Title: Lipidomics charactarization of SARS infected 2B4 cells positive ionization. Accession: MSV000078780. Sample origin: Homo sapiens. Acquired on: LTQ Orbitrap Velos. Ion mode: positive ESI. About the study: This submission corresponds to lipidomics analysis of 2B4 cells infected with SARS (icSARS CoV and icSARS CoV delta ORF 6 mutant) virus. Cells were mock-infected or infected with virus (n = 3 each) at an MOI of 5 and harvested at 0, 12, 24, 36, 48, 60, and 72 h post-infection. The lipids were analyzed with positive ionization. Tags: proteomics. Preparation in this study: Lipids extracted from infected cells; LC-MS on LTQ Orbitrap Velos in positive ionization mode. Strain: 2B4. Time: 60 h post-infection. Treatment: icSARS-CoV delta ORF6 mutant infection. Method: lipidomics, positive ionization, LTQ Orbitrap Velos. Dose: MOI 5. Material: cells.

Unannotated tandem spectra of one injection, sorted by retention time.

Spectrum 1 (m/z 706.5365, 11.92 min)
low [≤ 10 %]: m/z 419.1915 688.4012 184.9295 671.3958 457.2086 555.3441 291.1656 285.2032 292.2241 521.3708
mid [10–30 %]: m/z 595.3174 689.3680
top [> 70 %]: m/z 184.0269

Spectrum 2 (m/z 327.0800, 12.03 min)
low [≤ 10 %]: m/z 270.0947 295.1311 223.0127 285.1320 269.1098 310.2615 267.2022 187.0110 282.2200 227.0762 207.0403 235.1317 265.1140 105.0226 225.1031 280.1070 243.0722 135.1018 239.2016 133.1004 217.1537 245.2014 209.1988 254.1877
mid [10–30 %]: m/z 257.0983 308.1425 283.1224 221.1167 294.1535 250.9843 299.1468
high [30–70 %]: m/z 291.1877 271.0861 253.1386
top [> 70 %]: m/z 309.1549 281.1174

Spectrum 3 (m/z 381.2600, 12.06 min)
low [≤ 10 %]: m/z 362.2364 345.2388 262.1482 350.2362 363.1965 261.1448 179.0675 157.1006 133.0637 291.1938 307.1886 233.1489 335.1987 263.1660 279.1888 351.2395 305.2077 299.0167 207.1008 213.0539 321.1801 180.0709 344.2270 171.0613 345.1734 137.0963 249.1444 179.1083
mid [10–30 %]: m/z 281.1610 185.0952
high [30–70 %]: m/z 279.1553
top [> 70 %]: m/z 280.1584

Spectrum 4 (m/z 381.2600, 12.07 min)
low [≤ 10 %]: m/z 321.1358 339.1251 351.2057 337.1431 350.3145 346.1836 293.0839 311.1826 261.1855 255.1987 267.0820 201.0572 305.1461 263.1348 317.2590 132.9865 323.2102 309.1687 269.1458 299.1787 291.1733 231.1447 245.0937
mid [10–30 %]: m/z 335.1776 185.0223 279.1754 364.1855 345.2013 349.2776 281.1255 325.1799 362.2264 307.1382 353.2361
high [30–70 %]: m/z 280.0893
top [> 70 %]: m/z 363.1868

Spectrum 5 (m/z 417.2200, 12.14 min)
low [≤ 10 %]: m/z 279.0609 126.9753 295.0773 132.9938 288.2612 278.0585 400.9845 361.1172 127.9827 381.1696 371.1776 281.0681 91.0367 134.0135 347.1539 277.0851 280.0728 389.1560 357.2419 249.0475 248.1050 129.0709 398.2172 261.1278 385.2299 117.0348 247.1070 92.0353 134.9999
mid [10–30 %]: m/z 297.0784 121.0279 296.0718 400.2162
high [30–70 %]: m/z 120.0375 399.1870
top [> 70 %]: m/z 119.0422

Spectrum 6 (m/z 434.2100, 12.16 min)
low [≤ 10 %]: m/z 299.1874 415.4958 363.1935 329.0646 364.1393 345.1608 378.1296 388.3094 398.2060 320.7654 361.1937 266.1786 325.0064 315.1250 316.1497 209.0723 223.0468 406.2010 374.2330 392.2266 402.2352 224.0940 391.1509 390.2122 267.1497
mid [10–30 %]: m/z 323.0273 399.1901 300.1023
high [30–70 %]: m/z 417.1796 284.1020 416.2470 119.9943 254.0958
top [> 70 %]: m/z 119.0297 283.0907 253.0847

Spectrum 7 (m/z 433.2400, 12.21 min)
low [≤ 10 %]: m/z 266.1145 322.8608 363.2610 265.1514 377.2843 397.1790 387.2983 315.1521 254.0312 209.1324 173.0174 313.1359 401.1763 416.8189 223.0498 319.1287 284.1926 373.2557 359.2482 405.2686 345.2407 297.1087 174.1397 295.1479 177.0563 389.2544 333.2262 119.8794
mid [10–30 %]: m/z 299.0937 398.2799 320.8907
high [30–70 %]: m/z 416.1742 283.0955 253.0715 415.2238
top [> 70 %]: m/z 119.0149

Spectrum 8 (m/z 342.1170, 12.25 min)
low [≤ 10 %]: m/z 295.2298 193.0531 286.1328 237.0904 297.1571 267.1398 128.0340 299.2343 282.0989 305.1901 313.1218 110.0291 207.1222 204.9853 306.1737 260.1177 314.1853 269.1338
mid [10–30 %]: m/z 266.0568 235.0361 150.0059 248.0599 325.1129 178.0110 281.1357 285.1292 296.1327 236.0124
high [30–70 %]: m/z 98.0127 323.1706 115.9867 151.0252 97.0190 265.0647
top [> 70 %]: m/z 132.9885 324.1435

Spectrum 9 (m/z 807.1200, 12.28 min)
low [≤ 10 %]: m/z 632.0905 234.0290 682.0744 709.1331 197.0700 568.1287 585.1274 201.0358 336.1102 244.0871 261.0898 186.0631 141.0682 505.1698 700.0760 260.0803 337.1169 698.1238 134.1705 281.0713 206.7563 331.9220 306.1898 491.4156 154.1469 356.0430 560.7416 250.2149
mid [10–30 %]: m/z 569.1345 233.0258 726.1303 185.0589
high [30–70 %]: m/z 633.0956
top [> 70 %]: m/z 184.0726 790.0909

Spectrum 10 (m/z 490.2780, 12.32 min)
low [≤ 10 %]: m/z 446.3017 415.2212 401.1477 462.1610 373.3113 413.1418 172.0682 475.0573 427.2386 431.2841 355.1409 170.9834 320.0796 408.2779 443.5190 319.0493 372.1665 445.2802 305.1731 321.2607 458.1643
mid [10–30 %]: m/z 341.1681 434.1939 402.0790 418.1076 454.2680 417.2851 184.0219 416.2379 430.2396 339.1861
high [30–70 %]: m/z 455.2155 342.1497 444.2839
top [> 70 %]: m/z 473.2367 472.2012

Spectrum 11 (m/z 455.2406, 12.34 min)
low [≤ 10 %]: m/z 409.1806 335.1493 455.2372 235.1683 199.1054 381.2036 385.2547 293.0700 436.4466 411.1909 279.1669 446.7222 399.2389 427.2550 201.0550 377.2106 367.1357 185.1047 261.1808 305.1390 420.3206 229.2124 349.1724 413.1821 157.1306 423.2157
mid [10–30 %]: m/z 438.2976 321.1489 245.0783 133.0151 227.0826 419.2438
high [30–70 %]: m/z 395.1371 437.2440 277.0784
top [> 70 %]: m/z 119.0528

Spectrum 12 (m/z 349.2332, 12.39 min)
low [≤ 10 %]: m/z 321.2331 319.1929 349.2380 261.0935 221.1119 297.1036
mid [10–30 %]: m/z 331.1961
high [30–70 %]: m/z 249.1181
top [> 70 %]: m/z 279.1290

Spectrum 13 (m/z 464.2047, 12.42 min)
high [30–70 %]: m/z 461.3132 259.1875 197.0194 403.9875 101.0965
top [> 70 %]: m/z 91.0539 119.0851

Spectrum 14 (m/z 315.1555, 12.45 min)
low [≤ 10 %]: m/z 271.1379 273.2401 255.1366 241.0799 187.0598 298.1418 133.0791 245.1310 251.2098 257.1216 227.1307 209.1397 213.1389 215.1185 217.1437 165.0045 231.0769 285.0556 189.0446 253.2600 258.1804 175.1373 199.1246 239.1163 201.0859 159.2080 185.1158 243.1518 203.1920 283.0945 173.0693
mid [10–30 %]: m/z 269.1468 287.1588 279.1534
top [> 70 %]: m/z 297.1232 259.0643

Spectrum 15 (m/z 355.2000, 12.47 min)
low [≤ 10 %]: m/z 215.0436 285.1221 285.0086 291.2283 179.0671 267.1555 319.2624 167.0670
mid [10–30 %]: m/z 355.1994
high [30–70 %]: m/z 249.1451 221.1502
top [> 70 %]: m/z 319.2229

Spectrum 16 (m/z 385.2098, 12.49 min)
low [≤ 10 %]: m/z 331.2228 221.1503 297.1659 261.1449 119.0851 319.2228 321.2392 179.0666
mid [10–30 %]: m/z 385.2095 285.1215 249.1449 279.1554
top [> 70 %]: m/z 349.2330

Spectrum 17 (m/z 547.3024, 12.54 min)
low [≤ 10 %]: m/z 487.2835 512.2709 233.1425 491.2981 538.2360 473.3267 453.2179 470.3399 418.1731 503.3014 447.2395 477.3014 406.3795 519.1975 273.2144 515.3016 297.1529 528.2211 527.3795 441.2531 269.1526 469.0255 465.1736 475.3907 267.1805 532.1956
mid [10–30 %]: m/z 207.9478 511.3053 459.1732 501.2290 460.3105 428.2338
high [30–70 %]: m/z 530.2071 517.2568 474.1656
top [> 70 %]: m/z 529.2533

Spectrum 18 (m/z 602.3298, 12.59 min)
low [≤ 10 %]: m/z 289.1224 487.2111 572.2089 566.5264 556.3649 529.3194 389.3206 415.2197 542.3414 457.2177 491.2637 468.1856 549.3717 546.2839 454.8856 593.6750 451.2260
mid [10–30 %]: m/z 337.1194 584.3105 469.1840
high [30–70 %]: m/z 567.2978
top [> 70 %]: m/z 585.2965

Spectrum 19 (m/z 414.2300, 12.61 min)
low [≤ 10 %]: m/z 379.2818 119.0965 342.1416 133.1129 134.0152 247.1136 399.0641 264.0574 397.8943 299.0931 262.2301
mid [10–30 %]: m/z 280.1052 263.0963 279.0742
high [30–70 %]: m/z 396.2130
top [> 70 %]: m/z 397.1804

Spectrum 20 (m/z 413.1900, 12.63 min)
low [≤ 10 %]: m/z 119.0526 263.1166 367.1932 261.0984 377.2734 111.0142
mid [10–30 %]: m/z 132.9856
high [30–70 %]: m/z 395.1860
top [> 70 %]: m/z 279.1092

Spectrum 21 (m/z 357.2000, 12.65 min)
low [≤ 10 %]: m/z 217.0402 287.1183 321.2287 291.2278 320.2261 119.0850 179.0666 120.0885 250.1480 267.1549 222.1534 167.0674 339.1939 251.1498 287.0054
mid [10–30 %]: m/z 357.1967
high [30–70 %]: m/z 249.1448 221.1499
top [> 70 %]: m/z 319.2225

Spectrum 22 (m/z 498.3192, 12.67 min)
low [≤ 10 %]: m/z 462.1771 463.2695 357.2416 378.1501 466.2012 228.0186 168.9640 313.2916 441.1895 411.2729 470.2947 435.2628 438.2080 468.1908 317.1135 413.0831 364.2378 405.1968 455.2918 397.2665 119.0648 489.9701 488.9604 391.1067 377.1775 331.1076 287.0632 211.0437
mid [10–30 %]: m/z 273.0538 481.2221 421.1596 452.2001 442.2006
high [30–70 %]: m/z 480.2285 272.0350
top [> 70 %]: m/z 422.1295

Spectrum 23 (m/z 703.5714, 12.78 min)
low [≤ 10 %]: m/z 643.4147 673.1652 605.5651 184.7830 657.2863 647.3352 419.4007 668.3506 364.2672 660.3936 618.3406 667.4025 633.2272 659.5037 609.2221 674.0538
mid [10–30 %]: m/z 685.4685 686.4299
top [> 70 %]: m/z 183.9832

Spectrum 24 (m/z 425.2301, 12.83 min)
low [≤ 10 %]: m/z 141.0168 187.0751 233.0871 408.3203 151.0011 407.2117 365.1673 171.0910 91.0469 383.1556 277.0801 159.0717 157.0592 203.0421 390.3557 197.0595 117.0277 249.0744 173.0647 169.0459 99.0328 231.0471 135.0565 247.0823
mid [10–30 %]: m/z 275.1413 215.0762 291.1239 133.0373 161.0880
top [> 70 %]: m/z 119.0449

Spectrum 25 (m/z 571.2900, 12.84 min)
low [≤ 10 %]: m/z 173.0311 554.3287 174.0334 283.0788 137.0236 159.0224 541.2971 477.2603 458.2426 149.0253 191.0590 175.1150 160.1117 511.3734 525.2743 150.0129 192.0752 308.2099 476.2139 118.9885
mid [10–30 %]: m/z 266.0747 265.0700 267.0711 459.2113 553.2780 284.1021
high [30–70 %]: m/z 285.1019 287.1122 135.0110 325.1489 328.1632 329.1712 136.0039
top [> 70 %]: m/z 327.1443 326.1466 286.1092

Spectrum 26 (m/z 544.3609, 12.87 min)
low [≤ 10 %]: m/z 509.2962 535.4796 501.3282 471.2964 184.0508 497.1899 484.2548 488.1445 242.9996 508.2313 498.3031 515.1761 244.0659 528.3099 513.3353 283.1716 483.3477 425.2976 500.3352 512.5285 495.3763 309.1243 383.3273 344.9282 489.0854 409.0106 209.0660 450.0838 453.2682 455.2187
mid [10–30 %]: m/z 403.2079 285.1732
high [30–70 %]: m/z 527.2920 496.2824
top [> 70 %]: m/z 526.3001 514.3036

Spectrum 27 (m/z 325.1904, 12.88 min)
low [≤ 10 %]: m/z 283.2028 279.2232 293.1784 281.1725 297.1315 289.1724 191.1049 265.0859 255.2019 270.0831 107.0883 306.2196 251.2617 267.2053 308.2277 213.0949
mid [10–30 %]: m/z 307.1546 173.0743
top [> 70 %]: m/z 269.0999 135.0399

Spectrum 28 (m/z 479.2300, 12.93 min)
mid [10–30 %]: m/z 419.9904 409.1409 119.0853 461.0605 233.1502 247.1666 459.1543 456.3367 413.7935 95.0843 426.0752 94.8998 460.9456 362.2140 349.7646 170.0347 462.0031
high [30–70 %]: m/z 147.0799 228.1084 405.1706
top [> 70 %]: m/z 225.0896 226.0928 133.0641

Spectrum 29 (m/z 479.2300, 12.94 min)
low [≤ 10 %]: m/z 433.1729 443.2421 462.9393 470.8597 419.1473 470.1624 225.0018 365.1990 451.1651 361.2153 344.0811 441.2471 403.2237 447.3132 408.6507 385.1783 226.0249 435.2215 133.0373 444.3091 279.1169 343.2180 457.1837 391.1058 333.1879 341.2431 449.3358 351.2210 397.1761
mid [10–30 %]: m/z 228.0335 227.0274 423.1760 405.1635 409.2821
top [> 70 %]: m/z 462.1437 461.1140

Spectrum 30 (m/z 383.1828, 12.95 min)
low [≤ 10 %]: m/z 203.0728 173.0376 157.0233 313.1056 355.2201 187.0751 353.2809 337.1875 249.0626 364.2856 325.2598 366.2348 247.1088 335.1957 283.1223 159.0822 339.2055 269.1211 323.1917 317.2233 185.0849 301.0759 175.1528 309.1049 281.1544 341.2511 285.1059 277.2031 235.1317
mid [10–30 %]: m/z 215.0804 233.1035 133.0082 327.1508
high [30–70 %]: m/z 365.2082 347.1930
top [> 70 %]: m/z 119.0512
